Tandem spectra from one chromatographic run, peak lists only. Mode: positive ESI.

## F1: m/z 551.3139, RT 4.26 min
- Strong (33-100%): 549.3054,551.3143
- Medium (8-33%): 91.0464,104.0972,127.1210,173.1338,177.1136,179.1081,183.0923,184.0726,243.1313,265.0862,265.1343,309.1733,393.2251,435.2364,548.2897,549.3696

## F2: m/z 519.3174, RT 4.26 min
- Strong (33-100%): 423.2553,517.3038
- Medium (8-33%): 167.0567,179.0698,187.0809,205.0633,213.1098,229.9175,233.1183,245.1163,250.1582,253.1690,261.1173,305.1633,323.0673,358.1355,477.3260,483.2941

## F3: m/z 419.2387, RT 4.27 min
- Strong (33-100%): 123.0844,153.0393,167.0791,173.1334,181.0488,183.0650,187.1132,189.0825,191.0697,213.0523,213.1546,233.0986,245.1429,249.0577,255.1790,361.2333,367.2598,417.2220

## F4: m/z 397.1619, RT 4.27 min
- Strong (33-100%): 161.0964,175.0363,245.1072,395.2201,397.1676
- Medium (8-33%): 109.0952,121.0980,127.0773,137.0938,157.0150,183.1452,189.0976,205.0754,217.1529,222.0919,231.1311,365.2280,395.1792

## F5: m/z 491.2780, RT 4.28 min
- Strong (33-100%): 491.2821
- Medium (8-33%): 221.1182,223.1341,227.1261,245.1352,279.1619,335.1325,415.2243,471.2658,473.2776,489.2669
- Weak (0-8%): 94.0752,229.1305,302.1696,304.0321,335.1794,457.2780,472.2820

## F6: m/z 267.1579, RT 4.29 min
- Strong (33-100%): 93.0673,113.1316,115.0714,125.0911,137.0934,151.1177,171.1106,179.1046,180.1439,183.1033,184.0997,209.1201,249.1183,249.1865,251.1328,251.1893

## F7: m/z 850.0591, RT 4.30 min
- Strong (33-100%): 807.9902
- Medium (8-33%): 167.0646,207.0615,237.0990,359.9290,419.2365,455.2365,456.2194,675.9793,809.0014
- Weak (0-8%): 197.0852,273.1448,328.9621,339.9290,415.2132,417.2134,479.2467,769.2595

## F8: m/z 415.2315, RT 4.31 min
- Strong (33-100%): 227.1281,415.2275
- Medium (8-33%): 125.0970,189.1122,228.1225,245.0759
- Weak (0-8%): 97.0980,123.0934,144.1020,153.0538,171.1018,175.1120,267.1661,318.1807,327.2379,396.2682,413.2044,413.2837

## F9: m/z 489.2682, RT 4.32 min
- Strong (33-100%): 171.0963,189.1088,224.1241,227.1244,245.1387,301.1724,335.1719,471.2624,473.2821,487.2274
- Medium (8-33%): 251.1380,258.1052,358.2681,390.2266,429.2650,431.1805,440.3189,472.2560

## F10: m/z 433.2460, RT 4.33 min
- Strong (33-100%): 245.1374,433.2487
- Medium (8-33%): 125.0927,173.0609,177.0556,183.1035,189.1168,195.0995,217.1389,227.1290,231.1241,246.1582,257.1376,258.2014,397.2224,415.2483,416.2416,431.2329

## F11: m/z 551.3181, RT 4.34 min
- Strong (33-100%): 133.0856,168.0746,245.1451,249.1397,293.1674,335.1756,337.1451,359.1490,391.2126,549.3098,549.3857
- Medium (8-33%): 151.1099,177.1320,201.1067,319.2069,349.1437,363.1704,427.1394

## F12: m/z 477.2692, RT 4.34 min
- Strong (33-100%): 225.1034,237.1610,245.1408,443.2621,443.3228,459.2570,461.2907,475.2400
- Medium (8-33%): 105.0750,133.0828,135.1194,175.1197,215.1321,227.1153,238.0731,259.1720,305.1130,457.2508

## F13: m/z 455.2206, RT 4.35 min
- Strong (33-100%): 455.2189
- Medium (8-33%): 453.2576
- Weak (0-8%): 97.1024,125.0950,137.0607,153.0873,157.0958,184.0715,213.0768,225.1437,227.1487,235.1006,245.1352,258.0584,264.1633,313.2326,405.2805,453.2280

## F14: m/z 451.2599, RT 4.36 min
- Strong (33-100%): 227.1299,449.2447,451.2607
- Medium (8-33%): 83.0465,111.0363,131.0672,171.1014,183.0988,205.1481,228.1306,242.0347,245.1305,249.1566,296.2205,333.1396,335.2163,393.2306,415.2235

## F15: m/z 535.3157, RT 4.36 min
- Strong (33-100%): 533.3065,535.3225
- Medium (8-33%): 125.1000,163.0767,177.0940,180.1515,241.1944,251.1207,252.1721,336.1542,343.1657,501.3371,532.2678
- Weak (0-8%): 183.0583,349.1607,421.2378,477.2762,517.2960

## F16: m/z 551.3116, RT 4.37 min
- Strong (33-100%): 305.1298,549.2804,551.3174
- Medium (8-33%): 135.0813,160.0912,163.1072,167.0702,168.1091,249.1476,265.1343,277.1762,298.1784,305.1617,309.1542,361.2111,407.2505,435.2282,449.2721

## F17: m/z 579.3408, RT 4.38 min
- Strong (33-100%): 577.3403,579.3430
- Medium (8-33%): 115.0752,173.1281,197.1313,249.1838,254.9640,289.0751,291.1302,341.0967,361.2167,365.1856,367.1168,422.1968,463.2560,477.2675,576.3207,577.2236

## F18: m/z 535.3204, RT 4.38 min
- Strong (33-100%): 533.2982,535.3234
- Medium (8-33%): 161.0922,227.1283,309.1632,475.2938,499.3070
- Weak (0-8%): 177.0561,184.0758,186.1027,191.1051,261.1034,325.2173,351.0427,352.1653,401.2507,460.2787,519.3312

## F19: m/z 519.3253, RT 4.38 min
- Strong (33-100%): 519.3221
- Medium (8-33%): 161.1009,175.0784,190.0958,217.1193,217.1547,261.1390,263.1273,281.1303,303.1526,347.2300,377.2162,401.2063,501.3114,502.3068,517.2106,517.2756,517.3011

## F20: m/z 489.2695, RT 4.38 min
- Strong (33-100%): 227.1253,245.1343,335.1846,453.2470,471.2510,471.2841
- Medium (8-33%): 122.0931,127.1104,136.0816,219.1039,227.0885,232.1388,246.1445,283.1536,301.1618,319.1101,472.2519,487.2420

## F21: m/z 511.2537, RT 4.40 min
- Strong (33-100%): 331.1685,459.2356,475.3253,509.2545,509.3005
- Medium (8-33%): 139.0575,164.1043,170.0791,173.1296,203.1529,211.0879,221.1072,283.1694,286.1949,310.0857,351.1513,404.1558,509.2183

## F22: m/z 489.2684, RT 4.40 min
- Strong (33-100%): 103.0421,104.0343,197.1155,215.1330,229.1257,247.0625,271.0780,283.1381,295.1952,311.1885,424.1749,453.2444,455.0602,462.2557,471.2399,487.2262,487.2892,487.3161

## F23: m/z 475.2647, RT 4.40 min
- Strong (33-100%): 107.0483,127.0779,135.0826,137.0959,173.1307,193.0761,217.1183,241.0810,245.1351,247.0771,251.1205,280.1398,287.1404,308.1173,438.3035,457.2155,459.2578,473.2373

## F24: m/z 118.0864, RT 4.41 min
- Strong (33-100%): 118.0894
- Medium (8-33%): 117.9543,118.1273

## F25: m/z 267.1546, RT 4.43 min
- Strong (33-100%): 99.0772,122.1009,141.0892,167.1165,170.0804,185.1534,222.1778,230.1499,247.2419,248.1704,251.1969
- Medium (8-33%): 135.1144,250.1763

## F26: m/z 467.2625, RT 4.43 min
- Strong (33-100%): 465.2036,465.2528,465.2881,467.2599
- Medium (8-33%): 99.0470,109.0992,165.0876,213.1220,227.1447,251.1226,261.0473,267.1680,279.0738,283.2066,299.0973,307.1950,329.1272,448.1351

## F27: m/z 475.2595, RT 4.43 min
- Strong (33-100%): 475.2635
- Medium (8-33%): 81.0699,155.1074,166.0882,169.1102,231.1812,245.1322,261.1069,335.1756,338.2482,389.8305,427.1257,428.3360,436.1384,455.2656,457.2543,473.2529,473.2800

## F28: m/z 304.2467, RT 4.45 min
- Strong (33-100%): 304.2487
- Medium (8-33%): 87.0469,95.0536,95.0856,101.0637,136.1133,137.0579,153.0950,161.0970,165.1597,171.1142,205.1045,206.1619,209.1875,221.1947,239.0846,256.0253,269.0692

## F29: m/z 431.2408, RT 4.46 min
- Strong (33-100%): 99.0472,99.0780,103.0522,118.0499,119.0878,127.0757,151.0747,165.1195,249.1390,347.2095,364.2582,395.2809,397.1784,413.2485,415.2879,429.1737,429.2371,429.2656

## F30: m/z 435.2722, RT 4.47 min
- Strong (33-100%): 433.2564,435.2692
- Medium (8-33%): 297.1736,417.2563
- Weak (0-8%): 95.0424,163.1470,177.0534,222.1432,225.1064,233.0816,233.1759,240.1695,241.1917,251.1257,255.2369,348.2239,363.2379,381.2800

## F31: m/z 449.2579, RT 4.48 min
- Strong (33-100%): 449.2535
- Medium (8-33%): 127.0768,133.0972,134.0991,151.1088,165.0950,179.0996,193.1174,247.1095,263.1294,293.1632,367.2291,403.2589,413.2144,431.2491,433.2718,447.2370,447.2790

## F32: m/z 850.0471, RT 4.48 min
- Strong (33-100%): 807.9969,850.0455
- Medium (8-33%): 167.0735,245.9333,249.1457,267.0141,276.9803,285.9664,287.0903,407.2436,452.9417,469.2516,491.2509,521.3480,543.9685,583.9636,675.9683,809.0028

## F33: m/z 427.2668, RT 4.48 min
- Strong (33-100%): 107.0847,165.0895,167.0728,185.1115,193.0831,237.0833,248.0659,260.1815,273.1707,283.1216,291.2033,301.3358,309.2236,318.9316,327.0801,357.1000,393.2664,425.2132

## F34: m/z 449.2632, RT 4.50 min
- Strong (33-100%): 449.2646
- Medium (8-33%): 139.0509,191.1052,241.1449,433.2600,447.2749
- Weak (0-8%): 109.0681,121.0398,135.0811,169.0644,185.0809,201.1334,249.1480,249.2137,250.1604,351.2130,429.3964,447.1907

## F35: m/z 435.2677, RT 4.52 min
- Strong (33-100%): 433.2512,435.2686
- Medium (8-33%): 167.1062,189.0901
- Weak (0-8%): 109.1084,167.0845,176.0493,203.1277,213.1586,215.1490,216.9918,308.1816,318.1783,375.2683,387.2021,400.2275,418.2784,433.3062

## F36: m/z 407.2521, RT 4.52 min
- Strong (33-100%): 121.0357,148.0461,189.0914,405.1794,405.2202,405.2525,405.2807
- Medium (8-33%): 101.1152,127.0792,191.0681,279.1710,289.0871,339.1887,373.1910,373.2179,387.2375,389.2523,391.2421

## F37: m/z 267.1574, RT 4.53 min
- Strong (33-100%): 267.1545
- Medium (8-33%): 123.0820,141.0912,187.1138,232.1757,239.0736,240.0655,250.1109
- Weak (0-8%): 172.1215,203.1404,265.1472,265.2158

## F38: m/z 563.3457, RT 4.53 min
- Strong (33-100%): 133.0869,153.0947,179.1067,311.2020,359.1949,365.2462,531.1895,545.3262,545.3966,561.3251,561.3515
- Medium (8-33%): 94.0455,198.0371,232.1455,324.0925,415.1340,519.8248,547.2860

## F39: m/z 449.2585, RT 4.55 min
- Strong (33-100%): 449.2609
- Medium (8-33%): 193.1177,241.1416,447.2341
- Weak (0-8%): 81.0713,91.0562,101.0574,115.0792,186.1181,207.1446,249.1424,259.1610,279.1677,335.2109,429.2448,431.2445,433.2655,447.2780

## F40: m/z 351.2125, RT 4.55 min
- Strong (33-100%): 180.1061,202.1671,327.1579,333.2021,349.1964
- Medium (8-33%): 161.0984,165.1285,181.0858,206.1958,217.0980,228.0615,232.8802,246.7963,255.0331,258.1578,293.1686,299.1918,331.1916

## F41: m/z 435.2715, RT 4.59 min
- Strong (33-100%): 133.0576,243.1832,319.1894,335.2224,433.1849,433.2649
- Medium (8-33%): 125.0962,153.0271,169.0313,236.1174,247.1440,273.1332,277.1719,291.1559,315.1836,341.1319,391.2278,416.2722

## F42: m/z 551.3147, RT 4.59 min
- Strong (33-100%): 115.9595,147.0758,158.1006,238.0901,291.1490,336.1749,548.3076,549.3109,549.3572
- Medium (8-33%): 181.1229,184.0701,284.1168,291.1064,305.2374,335.1724,337.2179,369.1957,506.2838

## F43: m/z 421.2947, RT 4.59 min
- Strong (33-100%): 155.1174,240.2213,419.2537,419.2796
- Medium (8-33%): 125.0936,126.1018,151.1083,159.1045,173.1404,183.1793,193.0805,207.1048,227.1889,241.2467,325.2343,387.2526,403.2354,403.2687

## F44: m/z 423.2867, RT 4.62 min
- Strong (33-100%): 240.2335,241.2213,241.2458,421.2454,421.3010
- Medium (8-33%): 107.0840,115.0409,169.1049,173.1143,211.0927,223.1068,233.1052,246.0934,295.1691,329.1821,377.1987,385.1859,405.2107

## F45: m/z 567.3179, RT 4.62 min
- Strong (33-100%): 251.1241,295.1815,424.2171,565.3146,565.3808,567.3120
- Medium (8-33%): 99.0418,177.0572,181.0612,250.1610,259.1605,314.1612,315.1713,420.2236,432.2306,432.2820,477.3117,510.3699

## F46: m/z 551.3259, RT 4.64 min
- Strong (33-100%): 266.1468,317.1790,335.2165,526.4954,548.3611,549.3073
- Medium (8-33%): 107.0746,142.0949,164.0325,171.1585,179.1485,235.1000,265.1555,335.1823,343.2964,373.2091,526.9994,549.2294

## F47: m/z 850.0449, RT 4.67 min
- Strong (33-100%): 808.0129,850.0462
- Medium (8-33%): 421.2956,425.2629,809.0298,848.4490
- Weak (0-8%): 211.1090,229.1635,256.0212,256.9772,371.2260,388.2090,422.2635,439.2645,523.2568,563.9736,675.9887,690.4330

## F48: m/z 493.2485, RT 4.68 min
- Strong (33-100%): 493.2448
- Medium (8-33%): 249.1086,305.1392
- Weak (0-8%): 125.0676,143.1128,184.0721,189.1017,193.1579,249.1849,250.1131,267.1162,303.1921,346.1471,459.3021,476.2859,477.2977,490.2766,491.3040

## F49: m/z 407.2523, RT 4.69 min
- Strong (33-100%): 107.0859,139.0520,155.1063,157.0990,177.0851,182.0608,201.1270,245.0840,309.2094,387.1851,405.2601
- Medium (8-33%): 127.1149,199.0234,229.1511,245.1475,260.2186,331.2464,351.1829

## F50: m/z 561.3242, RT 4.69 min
- Strong (33-100%): 121.0661,175.1138,177.1111,184.0751,210.1185,241.1673,281.1049,319.1803,344.1816,359.1713,445.2726,447.2722,523.3268,525.2953,543.3469,546.3539,558.3655,559.3310

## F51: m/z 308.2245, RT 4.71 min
- Strong (33-100%): 308.2218
- Medium (8-33%): 85.0727,93.0663,107.0893,139.0214,167.1117,170.1206,173.1337,181.1203,186.1144,187.1538,188.0815,205.1216,207.0842,233.1364,247.0672,289.1705,291.2072

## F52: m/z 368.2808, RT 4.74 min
- Strong (33-100%): 350.2753,368.2849
- Medium (8-33%): 162.1314,187.1434,351.2729
- Weak (0-8%): 109.0974,124.0871,149.0916,168.0990,173.1078,194.1137,250.1884,264.2323,273.9868,277.2327,313.1872,332.2617,366.2409

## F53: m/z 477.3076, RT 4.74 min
- Strong (33-100%): 138.0661,235.1397,462.2795,475.2607,475.3087
- Medium (8-33%): 155.0847,167.1177,168.0661,183.0343,184.0999,189.1036,219.1953,223.1276,246.1842,251.1829,271.1571,425.3182,474.3174

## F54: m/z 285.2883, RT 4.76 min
- Strong (33-100%): 240.2285
- Medium (8-33%): 241.2309
- Weak (0-8%): 183.1730

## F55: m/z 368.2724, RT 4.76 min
- Strong (33-100%): 350.2734,351.2755
- Medium (8-33%): 95.0849,97.1068,125.0930,147.1170,160.1043,168.0801,169.1298,171.1140,172.1022,196.1132,212.1204,223.2053,237.1082,255.0492,268.1919,352.2723

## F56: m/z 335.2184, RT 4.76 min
- Strong (33-100%): 335.2179
- Medium (8-33%): 317.2076,318.2066
- Weak (0-8%): 175.1152,179.0835,193.0838,207.1445,211.0668,215.1423,235.1378,242.2464,245.1896,262.1132,273.1759,291.1980,295.1280,301.2089,333.2005

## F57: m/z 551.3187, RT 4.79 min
- Strong (33-100%): 101.0668,255.1524,321.0942,349.1943,549.2623,549.3147,549.3639,551.3266
- Medium (8-33%): 115.9582,125.0917,169.0608,261.1125,331.1998,335.1883,337.1959,374.0966,519.3173,534.2335

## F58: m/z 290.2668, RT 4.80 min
- Strong (33-100%): 138.0507,242.2542
- Medium (8-33%): 93.0662,97.0942,103.0734,108.0674,137.0894,152.9989,161.0801,171.0098,171.1154,177.1460,206.1665,211.2155,217.1606,230.9629,242.2050,273.1968

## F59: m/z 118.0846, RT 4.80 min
- Strong (33-100%): 117.0268,118.0851
- Medium (8-33%): 118.1208
- Weak (0-8%): 118.5519

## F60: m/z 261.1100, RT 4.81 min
- Strong (33-100%): 147.1096,196.0856,244.2619,255.0786,259.2177
- Medium (8-33%): 253.1141

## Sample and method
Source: Homo sapiens
Acquired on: maXis
Study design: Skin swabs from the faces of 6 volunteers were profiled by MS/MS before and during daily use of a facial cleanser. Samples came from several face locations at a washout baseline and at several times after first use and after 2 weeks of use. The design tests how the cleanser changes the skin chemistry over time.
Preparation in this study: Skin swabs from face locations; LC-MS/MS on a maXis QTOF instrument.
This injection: material: facial skin swab; time: end of washout, week 4; treatment: no cleanser (washout, water only)
Dataset: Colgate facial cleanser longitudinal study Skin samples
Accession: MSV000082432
